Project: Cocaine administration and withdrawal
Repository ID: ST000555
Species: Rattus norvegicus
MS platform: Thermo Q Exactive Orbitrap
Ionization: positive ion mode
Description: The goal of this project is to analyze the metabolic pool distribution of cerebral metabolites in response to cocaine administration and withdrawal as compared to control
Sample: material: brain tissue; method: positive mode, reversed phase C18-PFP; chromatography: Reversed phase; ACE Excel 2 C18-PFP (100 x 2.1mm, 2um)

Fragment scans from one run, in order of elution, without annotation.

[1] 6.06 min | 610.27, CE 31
593.29 9
592.21 100
591.31 59
590.66 6
575.54 3
574.55 9
573.46 5
560.44 5
559.38 3
355.03 5
338.30 2
337.27 4
325.31 3
313.32 2
311.37 2

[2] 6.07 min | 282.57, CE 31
268.03 6
267.03 6
266.13 10
265.13 100
264.31 41
255.09 7
253.91 6
251.17 51
250.03 40
247.21 22
239.07 21
238.06 11
237.03 25
236.11 14
225.27 6
223.16 16
222.28 6
211.12 13
198.14 7
197.16 8
181.06 11
153.14 9

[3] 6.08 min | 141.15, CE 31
141.10 9
127.11 26
124.22 3
123.16 4
109.03 100
98.18 2
97.08 33
95.18 3
85.18 26
84.15 95
82.10 2
58.23 5

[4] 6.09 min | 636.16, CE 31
618.43 3
617.24 20
616.03 5
608.78 2
607.68 2
605.52 2
603.57 7
602.80 5
601.31 3
589.02 4
575.29 2
368.55 5
367.32 4
352.27 12
351.19 100
350.18 29
349.20 49
348.36 14
347.23 9
346.48 2
339.25 3
333.14 4

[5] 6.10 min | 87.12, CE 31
69.16 54
57.11 9
55.10 100

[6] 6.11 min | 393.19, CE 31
393.33 3
379.06 39
378.44 9
376.06 2
375.22 12
374.16 5
364.66 4
363.62 4
362.64 5
361.23 100
360.61 13
351.18 3
350.12 2
349.17 4
347.21 26
322.40 4
308.26 5
307.56 3
281.25 3
268.50 3
207.22 4
134.16 2

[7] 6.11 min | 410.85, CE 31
396.28 18
394.33 44
393.31 67
392.29 63
391.30 66
381.29 34
379.22 68
378.32 48
377.23 38
368.25 30
367.10 40
366.31 22
365.15 27
353.29 23
352.20 19
351.16 77
350.05 64
349.09 100
347.50 33
339.30 32
323.27 19
307.34 19

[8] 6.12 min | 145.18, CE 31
127.06 46
103.16 5
100.96 4
86.10 7
85.07 100

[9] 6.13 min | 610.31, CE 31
593.28 10
592.26 100
591.34 44
577.22 3
574.44 9
573.48 3
560.50 6
355.12 5
337.31 3

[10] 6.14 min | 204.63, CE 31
204.92 5
188.01 4
187.05 100
186.08 96
178.95 24
177.17 8
176.28 4
172.96 8
172.01 20
170.09 20
169.03 16
167.90 4
163.18 4
160.99 96
160.16 6
159.04 6
158.21 9
154.07 4
145.13 4
129.11 4
126.22 4
84.18 6

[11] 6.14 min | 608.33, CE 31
591.25 100
590.33 67
589.33 12
588.17 2
575.15 4
573.43 8
559.27 14
558.34 3
557.38 2
337.28 4
267.22 2

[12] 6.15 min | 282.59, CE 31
282.38 10
267.07 8
266.22 19
265.13 100
264.34 38
263.58 10
255.18 9
253.15 14
251.10 47
250.00 39
247.32 15
246.57 10
239.06 10
237.14 30
236.10 12
233.22 7
225.17 9
223.25 18
209.13 11
181.21 7
153.17 79
152.37 7

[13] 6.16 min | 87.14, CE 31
87.18 2
69.08 55
57.23 10
55.09 100

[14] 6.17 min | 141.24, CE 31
141.07 6
127.11 22
123.08 4
109.05 100
97.04 13
85.11 20
84.12 68
58.04 4

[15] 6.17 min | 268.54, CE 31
254.04 13
253.30 15
252.06 26
251.11 96
250.25 63
249.60 21
241.12 22
240.05 13
239.10 24
237.07 71
235.97 100
235.06 17
226.15 16
224.99 75
224.27 30
223.05 52
222.13 44
211.10 17
209.19 24
205.36 17
185.02 16
182.07 20

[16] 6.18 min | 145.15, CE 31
127.06 43
103.06 5
101.02 3
86.09 6
85.11 100

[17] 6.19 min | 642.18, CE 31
629.08 14
625.70 14
624.45 47
623.42 100
622.35 14
613.99 13
612.30 15
611.41 15
610.31 18
609.33 42
608.59 14
606.48 17
605.41 35
597.30 12
594.96 18
580.96 29
515.46 11
341.27 14
339.21 17
295.54 12
285.20 23
251.12 12

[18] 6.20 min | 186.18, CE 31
169.04 29
168.06 20
167.06 52
159.15 4
158.27 4
157.07 12
155.12 4
154.15 7
153.04 16
151.12 5
149.10 6
143.08 6
141.12 6
140.11 4
139.10 7
129.16 3
126.11 6
125.02 4
123.16 7
111.16 8
110.18 100
109.53 5

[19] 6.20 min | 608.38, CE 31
591.23 100
590.46 85
589.55 22
575.34 8
559.42 12
558.65 7
557.46 2
267.22 5

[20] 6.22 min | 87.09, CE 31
69.10 76
57.19 10
55.16 100

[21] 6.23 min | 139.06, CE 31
139.07 12
125.06 11
121.05 100
107.04 67

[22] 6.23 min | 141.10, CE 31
141.15 4
127.00 23
123.12 4
122.10 5
109.00 100
96.96 10
85.12 15
84.11 48
58.19 3

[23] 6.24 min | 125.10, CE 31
125.09 10
107.05 100
93.14 11

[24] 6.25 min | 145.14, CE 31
127.07 58
103.09 5
101.07 3
99.04 4
86.18 6
85.11 100

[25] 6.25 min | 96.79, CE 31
96.91 11
81.32 6
79.17 71
68.90 93
67.23 18
55.10 100

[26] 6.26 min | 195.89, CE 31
178.04 5
177.06 2
163.90 100
154.17 3

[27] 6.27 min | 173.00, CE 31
158.95 2
140.96 100
140.02 17

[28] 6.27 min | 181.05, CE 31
163.08 11
162.18 10
152.13 6
149.03 100
148.08 4
138.17 2
135.12 14
134.15 58
133.16 41
132.29 3

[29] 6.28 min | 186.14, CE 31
170.09 4
169.03 27
168.05 28
167.05 62
159.10 3
158.10 4
157.05 11
156.05 2
155.02 4
153.97 21
153.22 5
151.10 3
149.14 3
143.12 6
142.02 3
141.11 3
140.15 11
139.17 8
126.13 11
123.15 2
111.16 7
110.10 100

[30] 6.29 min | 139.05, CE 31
139.07 11
125.06 10
121.04 100
107.06 61

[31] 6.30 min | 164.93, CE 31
149.92 5
134.95 3
133.99 59
133.01 88
132.00 100
118.99 2
117.98 23

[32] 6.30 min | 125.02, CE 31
125.00 10
107.04 100
93.11 12

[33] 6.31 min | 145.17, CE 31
127.04 100
103.19 3
99.09 19
86.13 4
85.12 53

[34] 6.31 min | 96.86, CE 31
96.98 8
79.13 51
78.08 4
69.22 100
67.98 13
67.14 33
57.13 6
55.17 47

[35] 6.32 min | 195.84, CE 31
164.03 100

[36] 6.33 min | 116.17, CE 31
98.15 4
97.02 4
88.17 5
87.09 4
84.07 56
83.09 2
70.11 100

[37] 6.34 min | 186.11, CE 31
171.97 4
170.01 17
169.08 35
168.09 45
167.08 73
158.19 6
157.11 19
155.11 6
153.89 100
151.10 4
149.04 5
144.04 5
143.02 8
141.04 5
140.16 13
139.10 10
138.14 4
126.17 12
125.14 5
123.09 5
111.21 9
110.09 99

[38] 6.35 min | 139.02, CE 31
138.98 9
125.08 9
121.07 100
107.03 48
95.17 2
83.19 2

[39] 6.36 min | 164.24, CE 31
149.92 6
134.99 3
133.97 59
133.08 12
131.94 100
117.95 24
107.18 3

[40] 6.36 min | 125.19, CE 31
125.07 10
107.05 100
93.06 11

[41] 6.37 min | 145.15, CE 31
127.17 100
126.57 8
103.09 3
99.05 26
86.11 3
85.10 63

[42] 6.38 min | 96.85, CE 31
83.14 9
79.13 90
69.16 100
68.07 26
67.19 5
55.09 47

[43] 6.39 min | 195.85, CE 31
163.95 100

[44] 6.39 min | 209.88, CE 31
194.77 2
193.13 2
192.09 10
191.06 8
182.04 6
181.22 4
179.95 6
179.16 3
177.96 100
167.08 13
166.06 2
164.02 8
163.06 14
139.08 11

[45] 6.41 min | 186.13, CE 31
170.01 38
169.05 43
168.18 60
167.11 84
158.09 7
157.09 18
155.11 8
153.95 28
152.99 10
151.17 7
143.08 11
142.10 5
141.11 6
140.16 15
139.16 18
138.15 5
126.17 12
125.24 5
123.23 7
120.11 5
111.18 10
110.12 100

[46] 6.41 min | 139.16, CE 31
139.12 7
125.07 7
121.07 100
111.13 3
107.12 39
95.14 4
93.19 2
83.17 4
81.20 2

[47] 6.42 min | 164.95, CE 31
149.90 5
134.97 4
133.96 56
133.00 100
131.99 95
119.04 2
118.09 23

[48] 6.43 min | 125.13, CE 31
125.06 10
107.04 100
93.14 11

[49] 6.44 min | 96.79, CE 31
82.15 3
79.09 100
69.18 94
67.20 6
64.79 3
56.00 4
55.26 34

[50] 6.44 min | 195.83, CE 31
164.03 100

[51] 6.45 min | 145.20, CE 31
127.01 100
103.12 2
99.05 25
86.19 3
85.10 41

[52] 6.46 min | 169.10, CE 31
152.17 8
151.12 100
150.23 14
141.15 52
140.14 8
137.01 37
136.33 4
126.07 4
125.07 3
124.10 3
123.12 14
122.22 3
109.16 5
107.23 8

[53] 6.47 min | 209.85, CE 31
192.04 6
191.08 6
182.10 4
181.07 3
179.95 3
177.89 100
167.16 9
163.99 8
163.00 13
139.04 6

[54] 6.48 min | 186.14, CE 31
170.01 56
169.11 56
168.17 54
167.05 83
158.13 9
157.12 18
155.12 6
153.97 23
153.20 10
151.18 7
149.19 6
143.00 13
141.06 8
140.13 12
139.14 14
126.13 9
123.24 8
120.08 7
111.21 8
110.09 100
104.11 7
95.12 5

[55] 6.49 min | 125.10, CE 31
125.01 11
107.06 100
93.15 11

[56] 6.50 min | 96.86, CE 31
97.15 9
79.12 100
69.27 67
68.54 4
55.10 31

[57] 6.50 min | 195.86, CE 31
164.06 100

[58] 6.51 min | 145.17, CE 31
127.03 100
103.07 3
99.18 26
86.18 2
85.12 42

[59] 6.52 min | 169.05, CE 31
152.13 7
151.08 100
150.09 14
149.19 3
142.06 2
141.11 59
140.08 8
136.96 35
135.91 4
133.14 2
127.13 2
126.09 4
125.15 3
124.08 3
123.14 17
122.27 3
109.14 5
107.07 8

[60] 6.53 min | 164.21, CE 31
149.89 6
146.06 4
145.06 3
134.99 3
133.91 64
131.97 100
118.99 2
118.02 23
107.06 8
105.11 2

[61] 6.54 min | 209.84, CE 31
192.09 5
191.20 4
182.13 3
181.10 2
179.97 2
177.89 100
167.17 7
164.11 6
163.07 15
139.07 7

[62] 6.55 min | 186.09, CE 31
170.08 87
169.06 58
168.11 53
167.07 100
158.17 9
157.03 25
153.97 23
153.03 12
151.16 6
149.07 7
143.09 19
141.10 9
140.18 15
139.08 19
126.11 9
123.18 10
120.07 12
111.09 13
110.11 88
104.12 6
95.04 8
77.10 6

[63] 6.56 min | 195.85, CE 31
164.03 100
